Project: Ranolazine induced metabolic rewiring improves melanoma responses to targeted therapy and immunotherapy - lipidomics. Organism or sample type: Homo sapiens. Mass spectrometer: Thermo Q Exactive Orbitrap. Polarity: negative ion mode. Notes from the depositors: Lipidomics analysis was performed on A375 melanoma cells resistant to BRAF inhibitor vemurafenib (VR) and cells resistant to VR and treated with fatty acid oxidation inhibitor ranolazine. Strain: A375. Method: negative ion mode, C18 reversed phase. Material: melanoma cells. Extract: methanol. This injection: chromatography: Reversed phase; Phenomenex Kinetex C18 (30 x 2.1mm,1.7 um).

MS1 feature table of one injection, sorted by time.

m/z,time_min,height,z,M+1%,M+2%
781.487,2.86,5.0e4,-,-,-
439.416,2.86,4.6e4,-,-,-
315.109,2.86,4.1e4,-,-,-
367.285,2.86,4.1e4,-,-,-
512.235,2.86,3.8e4,-,-,-
397.187,2.86,3.4e4,-,-,-
152.071,2.86,3.1e4,-,-,-
869.520,2.88,1.4e5,1,50,-
755.347,2.88,1.1e5,-,-,-
1033.720,2.88,8.9e4,-,-,-
769.503,2.88,5.9e4,-,-,-
539.468,2.88,5.4e4,-,-,-
383.207,2.88,4.4e4,-,-,-
353.270,2.88,4.1e4,-,-,-
343.249,2.88,4.1e4,-,-,-
806.556,2.89,6.0e4,-,-,-
915.523,2.89,5.8e4,-,-,-
615.360,2.89,5.2e4,-,-,-
183.138,2.89,3.8e4,-,-,-
421.310,2.90,1.5e5,-,-,-
796.518,2.90,7.6e4,-,-,-
335.296,2.90,7.1e4,-,-,-
780.481,2.90,4.8e4,-,-,-
385.260,2.90,4.0e4,-,-,-
669.604,2.91,1.6e5,1,52,-
479.447,2.91,9.2e4,-,-,-
721.417,2.91,6.5e4,-,-,-
942.497,2.91,5.7e4,-,-,-
651.594,2.91,5.2e4,-,-,-
369.264,2.91,4.9e4,-,-,-
965.539,2.92,1.6e5,1,56,-
968.512,2.92,1.0e5,1,65,-
637.578,2.92,8.1e4,1,53,-
983.460,2.92,7.5e4,-,-,-
613.561,2.93,8.7e4,-,-,-
395.353,2.93,7.1e4,-,-,-
845.521,2.93,5.9e4,-,-,-
441.322,2.93,4.8e4,-,-,-
226.145,2.93,3.6e4,-,-,-
441.286,2.93,3.6e4,-,-,-
895.534,2.94,1.0e5,-,-,-
329.288,2.94,7.7e4,-,-,-
720.915,2.94,7.3e4,-,-,-
161.913,2.94,4.9e4,-,-,-
207.138,2.94,4.0e4,-,-,-
475.218,2.94,3.7e4,-,-,-
197.154,2.94,3.7e4,-,-,-
732.518,2.95,8.0e4,-,-,-
945.510,2.95,6.2e4,-,-,-
269.151,2.95,4.6e4,-,-,-
168.102,2.95,3.9e4,-,-,-
383.171,2.95,3.8e4,-,-,-
158.126,2.95,3.6e4,-,-,-
375.293,2.95,7.6e4,-,-,-
797.534,2.95,7.2e4,-,-,-
329.197,2.95,4.1e4,-,-,-
427.234,2.95,3.5e4,-,-,-
808.571,2.97,1.0e5,-,-,-
135.894,2.97,9.8e4,-,-,-
775.952,2.97,7.6e4,-,-,-
200.858,2.97,7.0e4,-,-,-
253.181,2.97,4.7e4,-,-,-
935.460,2.98,1.4e5,-,-,-
917.537,2.98,1.3e5,-,-,-
437.364,2.98,4.5e4,-,-,-
240.058,2.99,1.3e5,-,-,-
873.459,2.99,9.1e4,-,-,-
166.039,2.99,8.6e4,-,-,-
239.092,2.99,5.0e4,-,-,-
431.229,3.01,1.2e5,-,-,-
355.177,3.01,9.5e4,-,-,-
535.473,3.01,8.3e4,-,-,-
183.102,3.01,5.6e4,-,-,-
707.428,3.02,1.4e5,-,-,-
449.295,3.02,1.3e5,-,-,-
783.380,3.02,1.1e5,-,-,-
341.233,3.02,1.1e5,-,-,-
593.515,3.02,9.7e4,-,-,-
798.531,3.02,9.0e4,-,-,-
659.466,3.02,8.7e4,-,-,-
697.481,3.02,8.5e4,-,-,-
581.515,3.02,8.5e4,-,-,-
505.463,3.02,8.3e4,-,-,-
369.192,3.02,7.7e4,-,-,-
467.447,3.02,6.5e4,-,-,-
481.463,3.02,6.2e4,-,-,-
563.504,3.02,5.1e4,-,-,-
534.355,3.02,4.9e4,-,-,-
430.109,3.02,4.9e4,-,-,-
473.239,3.03,7.9e4,-,-,-
517.266,3.03,6.3e4,-,-,-
685.482,3.03,6.2e4,-,-,-
503.286,3.03,5.5e4,-,-,-
409.332,3.03,4.5e4,-,-,-
531.281,3.03,4.4e4,-,-,-
960.027,3.05,1.2e5,-,-,-
1207.769,3.05,9.7e4,1,81,-
363.327,3.05,8.7e4,-,-,-
383.244,3.05,5.4e4,-,-,-
385.260,3.05,5.2e4,-,-,-
489.234,3.05,4.1e4,-,-,-
761.450,3.05,1.4e5,-,-,-
765.539,3.05,8.6e4,-,-,-
551.505,3.05,8.1e4,-,-,-
969.565,3.05,6.8e4,-,-,-
746.535,3.05,6.5e4,-,-,-
1082.685,3.07,1.6e5,-,-,-
714.512,3.07,6.7e4,-,-,-
1450.879,3.08,1.5e5,1,79,-
429.214,3.08,9.9e4,-,-,-
521.494,3.08,9.2e4,-,-,-
343.213,3.08,8.9e4,-,-,-
509.495,3.08,8.1e4,-,-,-
459.369,3.08,8.0e4,-,-,-
988.491,3.08,6.5e4,-,-,-
367.285,3.08,6.0e4,-,-,-
269.176,3.08,5.3e4,-,-,-
327.075,3.08,1.7e5,-,-,-
635.562,3.08,1.4e5,-,-,-
888.477,3.08,1.3e5,-,-,-
722.535,3.08,1.1e5,-,-,-
792.554,3.08,1.1e5,-,-,-
313.239,3.08,9.0e4,-,-,-
577.520,3.08,8.6e4,-,-,-
523.509,3.08,8.0e4,-,-,-
756.563,3.08,7.9e4,-,-,-
649.614,3.08,7.7e4,-,-,-
327.218,3.08,6.9e4,-,-,-
351.327,3.08,6.7e4,-,-,-
429.249,3.08,6.7e4,-,-,-
946.572,3.08,6.3e4,-,-,-
301.202,3.08,6.0e4,-,-,-
245.139,3.08,5.7e4,-,-,-
385.223,3.08,5.3e4,-,-,-
679.589,3.08,4.5e4,-,-,-
241.056,3.10,1.6e5,-,-,-
1247.799,3.10,1.6e5,1,60,-
633.487,3.10,9.0e4,-,-,-
755.450,3.10,6.0e4,-,-,-
136.075,3.10,5.1e4,-,-,-
860.609,3.11,1.5e5,-,-,-
519.391,3.12,9.4e4,-,-,-
373.223,3.12,6.5e4,-,-,-
533.297,3.12,5.5e4,-,-,-
285.207,3.14,1.2e5,-,-,-
489.271,3.14,7.8e4,-,-,-
387.166,3.14,7.1e4,-,-,-
345.228,3.14,6.9e4,-,-,-
1494.066,3.14,6.4e4,-,-,-
475.255,3.16,1.1e5,-,-,-
589.146,3.16,8.9e4,-,-,-
447.224,3.16,8.8e4,-,-,-
383.281,3.16,8.6e4,-,-,-
459.260,3.16,8.1e4,-,-,-
343.140,3.16,7.7e4,-,-,-
691.661,3.16,7.6e4,-,-,-
523.473,3.16,7.4e4,-,-,-
357.156,3.16,7.3e4,-,-,-
441.108,3.17,1.5e5,-,-,-
240.058,3.17,1.4e5,-,-,-
701.515,3.17,1.4e5,-,-,-
593.551,3.17,1.3e5,-,-,-
547.510,3.17,1.1e5,-,-,-
721.672,3.17,9.3e4,-,-,-
401.219,3.17,9.3e4,-,-,-
382.377,3.17,8.8e4,-,-,-
517.302,3.17,7.7e4,-,-,-
623.562,3.17,7.7e4,-,-,-
357.228,3.17,7.2e4,-,-,-
533.352,3.19,1.3e5,1,48,-
1128.735,3.19,1.3e5,2,72,-
677.609,3.19,1.3e5,-,-,-
827.563,3.19,1.1e5,-,-,-
563.541,3.19,1.1e5,-,-,-
614.359,3.19,1.1e5,-,-,-
619.567,3.19,8.9e4,-,-,-
385.187,3.19,8.8e4,-,-,-
487.255,3.19,7.5e4,-,-,-
551.540,3.19,7.4e4,-,-,-
148.076,3.19,6.5e4,-,-,-
433.207,3.19,5.8e4,-,-,-
784.595,3.21,1.6e5,-,-,-
726.509,3.21,1.3e5,-,-,-
361.223,3.21,9.4e4,-,-,-
481.426,3.21,9.2e4,-,-,-
445.244,3.21,9.1e4,-,-,-
283.156,3.21,8.7e4,-,-,-
443.265,3.21,8.4e4,-,-,-
359.208,3.21,7.8e4,-,-,-
311.223,3.21,7.6e4,-,-,-
467.374,3.21,7.3e4,-,-,-
419.229,3.21,7.3e4,-,-,-
519.281,3.21,6.7e4,-,-,-
153.102,3.21,5.5e4,-,-,-
1498.087,3.22,1.5e5,-,-,-
696.498,3.22,1.4e5,-,-,-
273.098,3.22,1.4e5,-,-,-
948.664,3.22,1.2e5,-,-,-
425.327,3.22,8.6e4,-,-,-
467.411,3.22,8.4e4,-,-,-
433.244,3.22,7.7e4,-,-,-
509.421,3.22,7.4e4,-,-,-
297.134,3.22,7.0e4,-,-,-
397.224,3.22,5.3e4,-,-,-
415.234,3.24,1.2e5,-,-,-
287.150,3.24,7.1e4,-,-,-
399.202,3.24,6.6e4,-,-,-
361.187,3.26,6.8e4,-,-,-
1474.084,3.28,1.4e5,-,-,-
314.078,3.28,1.2e5,-,-,-
763.719,3.28,1.1e5,-,-,-
166.039,3.28,7.3e4,-,-,-
535.407,3.30,1.5e5,-,-,-
704.521,3.30,1.5e5,-,-,-
1467.058,3.30,1.2e5,1,135,-
835.581,3.30,7.2e4,-,-,-
473.116,3.30,7.2e4,-,-,-
371.208,3.32,9.1e4,-,-,-
285.171,3.32,7.2e4,-,-,-
357.156,3.32,6.1e4,-,-,-
477.270,3.34,8.8e4,-,-,-
661.615,3.34,8.5e4,-,-,-
341.197,3.34,7.5e4,-,-,-
607.604,3.34,6.7e4,-,-,-
611.545,3.36,1.6e5,-,-,-
928.628,3.36,1.6e5,-,-,-
1166.779,3.36,1.4e5,-,-,-
688.525,3.36,1.2e5,-,-,-
461.240,3.36,1.1e5,-,-,-
805.765,3.36,7.7e4,-,-,-
365.219,3.36,7.5e4,-,-,-
1494.089,3.39,1.6e5,1,66,-
816.613,3.39,1.6e5,1,83,-
835.621,3.39,1.5e5,-,-,-
1447.096,3.39,7.6e4,-,-,-
360.239,3.39,7.0e4,-,-,-
213.076,3.39,6.9e4,-,-,-
924.671,3.40,1.1e5,-,-,-
1132.773,3.40,9.7e4,-,-,-
375.202,3.40,8.4e4,-,-,-
443.229,3.40,7.8e4,-,-,-
886.655,3.42,1.6e5,-,-,-
803.576,3.42,1.3e5,-,-,-
856.644,3.42,1.2e5,-,-,-
831.664,3.42,1.1e5,-,-,-
797.654,3.44,1.5e5,-,-,-
1134.789,3.44,1.4e5,-,-,-
906.661,3.44,1.3e5,-,-,-
415.198,3.44,1.1e5,-,-,-
638.573,3.44,1.1e5,-,-,-
706.679,3.44,1.0e5,-,-,-
355.286,3.44,6.6e4,-,-,-
908.675,3.46,1.4e5,-,-,-
639.522,3.46,1.2e5,-,-,-
950.690,3.47,1.4e5,-,-,-
613.504,3.47,1.1e5,-,-,-
413.218,3.47,7.6e4,-,-,-
803.749,3.47,6.6e4,-,-,-
796.667,3.48,1.5e5,-,-,-
824.617,3.48,1.3e5,-,-,-
885.713,3.48,1.1e5,-,-,-
834.656,3.48,1.1e5,-,-,-
882.705,3.49,1.5e5,-,-,-
690.605,3.49,1.4e5,1,52,-
170.118,3.49,1.2e5,-,-,-
148.076,3.49,1.1e5,-,-,-
664.590,3.49,9.3e4,-,-,-
654.602,3.49,8.8e4,-,-,-
858.660,3.49,8.0e4,-,-,-
150.066,3.49,6.9e4,-,-,-
860.670,3.51,1.5e5,1,76,-
799.667,3.51,1.4e5,-,-,-
1385.950,3.52,1.4e5,-,-,-
1105.828,3.52,1.4e5,-,-,-
705.571,3.52,1.2e5,-,-,-
897.723,3.52,9.9e4,-,-,-
1447.964,3.52,9.6e4,1,89,-
157.097,3.52,7.0e4,-,-,-
287.150,3.52,6.6e4,-,-,-
757.625,3.53,1.5e5,-,-,-
747.724,3.53,1.3e5,-,-,-
632.598,3.53,1.2e5,-,-,-
1117.826,3.53,1.2e5,2,113,-
1438.986,3.53,1.2e5,-,-,-
1475.995,3.53,9.1e4,-,-,-
1104.820,3.53,7.9e4,-,-,-
269.151,3.53,6.7e4,-,-,-
955.717,3.53,6.5e4,-,-,-
712.487,3.54,1.7e5,-,-,-
154.086,3.54,1.6e5,-,-,-
140.071,3.54,1.6e5,-,-,-
618.485,3.54,1.2e5,-,-,-
1387.963,3.54,1.2e5,-,-,-
633.505,3.54,9.6e4,-,-,-
153.102,3.54,9.1e4,-,-,-
613.542,3.54,8.8e4,-,-,-
286.166,3.54,8.3e4,-,-,-
223.145,3.54,7.9e4,-,-,-
211.108,3.54,6.8e4,-,-,-
209.129,3.54,6.5e4,-,-,-
216.124,3.54,6.4e4,-,-,-
212.129,3.54,6.0e4,-,-,-
730.647,3.55,1.5e5,-,-,-
228.160,3.55,1.0e5,-,-,-
137.071,3.55,9.0e4,-,-,-
1106.833,3.55,7.2e4,-,-,-
852.646,3.55,7.0e4,-,-,-
713.494,3.56,1.6e5,2,74,-
790.564,3.56,1.3e5,1,59,-
807.603,3.56,8.9e4,-,-,-
810.640,3.56,8.7e4,-,-,-
1132.345,3.56,7.2e4,-,-,-
748.728,3.56,6.6e4,-,-,-
1466.014,3.56,6.0e4,-,-,-
1119.840,3.57,1.4e5,2,85,-
1389.979,3.57,1.1e5,1,79,-
1478.011,3.57,1.0e5,-,-,-
605.447,3.57,6.0e4,-,-,-
888.706,3.58,1.6e5,1,56,-
1480.026,3.58,8.5e4,-,-,-
789.771,3.59,1.0e5,-,-,-
701.495,3.59,9.5e4,2,94,-
714.504,3.60,1.1e5,-,-,-
136.891,3.60,7.6e4,-,-,-
1468.029,3.60,6.2e4,-,-,-
732.661,3.61,1.6e5,1,49,-
687.607,3.61,1.4e5,-,-,-
686.558,3.61,1.1e5,-,-,-
822.441,3.61,7.6e4,-,-,-
808.615,3.62,1.5e5,1,67,-
666.640,3.62,8.0e4,-,-,-
735.616,3.62,8.0e4,-,-,-
477.270,3.62,5.9e4,-,-,-
501.271,3.62,5.2e4,-,-,-
166.993,3.62,4.7e4,-,-,-
678.642,3.63,5.7e4,-,-,-
1459.044,3.63,1.0e5,-,-,-
703.598,3.63,7.9e4,-,-,-
487.256,3.63,5.4e4,-,-,-
577.594,3.64,1.6e5,1,43,-
725.642,3.64,7.9e4,-,-,-
831.818,3.64,7.8e4,1,63,-
479.484,3.64,5.2e4,-,-,-
999.812,3.64,4.8e4,-,-,-
489.234,3.64,3.9e4,-,-,-
591.610,3.65,1.4e5,1,46,-
823.580,3.65,4.6e4,-,-,-
932.732,3.66,1.4e5,1,47,-
794.545,3.66,6.1e4,1,76,-
1026.833,3.66,4.0e4,-,-,-
694.671,3.67,1.2e5,-,-,-
763.647,3.67,9.9e4,1,50,-
739.663,3.67,7.6e4,-,-,-
961.723,3.67,3.8e4,-,-,-
801.808,3.69,1.1e5,1,69,-
461.277,3.69,3.1e4,-,-,-
873.866,3.70,4.4e4,-,-,-
704.570,3.70,3.2e4,-,-,-
1027.845,3.70,7.7e4,-,-,-
369.156,3.71,2.8e4,-,-,-
765.663,3.72,1.5e5,1,50,-
619.641,3.72,1.0e5,1,47,-
634.660,3.72,5.5e4,-,-,-
365.267,3.72,3.0e4,-,-,-
633.657,3.74,9.1e4,-,-,-
843.856,3.75,7.7e4,1,67,-
915.914,3.76,3.3e4,-,-,-
862.687,3.76,1.6e5,-,-,-
767.679,3.76,1.1e5,1,53,-
793.694,3.76,4.1e4,1,62,-
435.225,3.76,3.3e4,-,-,-
339.146,3.76,3.0e4,-,-,-
863.568,3.76,2.8e4,-,-,-
359.136,3.76,2.7e4,-,-,-
461.277,3.76,2.5e4,-,-,-
477.235,3.76,2.4e4,-,-,-
175.097,3.77,4.1e4,-,-,-
189.113,3.77,3.7e4,-,-,-
153.868,3.77,3.3e4,-,-,-
393.214,3.77,2.6e4,-,-,-
661.688,3.77,8.5e4,1,51,-
675.704,3.77,7.4e4,-,-,-
214.189,3.77,2.7e4,-,-,-
475.220,3.78,2.9e4,-,-,-
188.129,3.79,4.3e4,-,-,-
131.070,3.79,4.2e4,-,-,-
413.255,3.79,2.8e4,-,-,-
228.124,3.80,7.2e4,-,-,-
192.103,3.81,2.8e4,-,-,-
885.903,3.82,6.5e4,1,69,-
1109.924,3.82,4.1e4,-,-,-
676.707,3.82,4.0e4,-,-,-
255.136,3.83,4.2e4,-,-,-
138.055,3.83,3.7e4,-,-,-
265.156,3.83,3.3e4,-,-,-
238.145,3.83,3.3e4,-,-,-
219.114,3.83,3.1e4,-,-,-
517.303,3.83,2.9e4,-,-,-
214.145,3.83,6.9e4,-,-,-
194.118,3.83,4.0e4,-,-,-
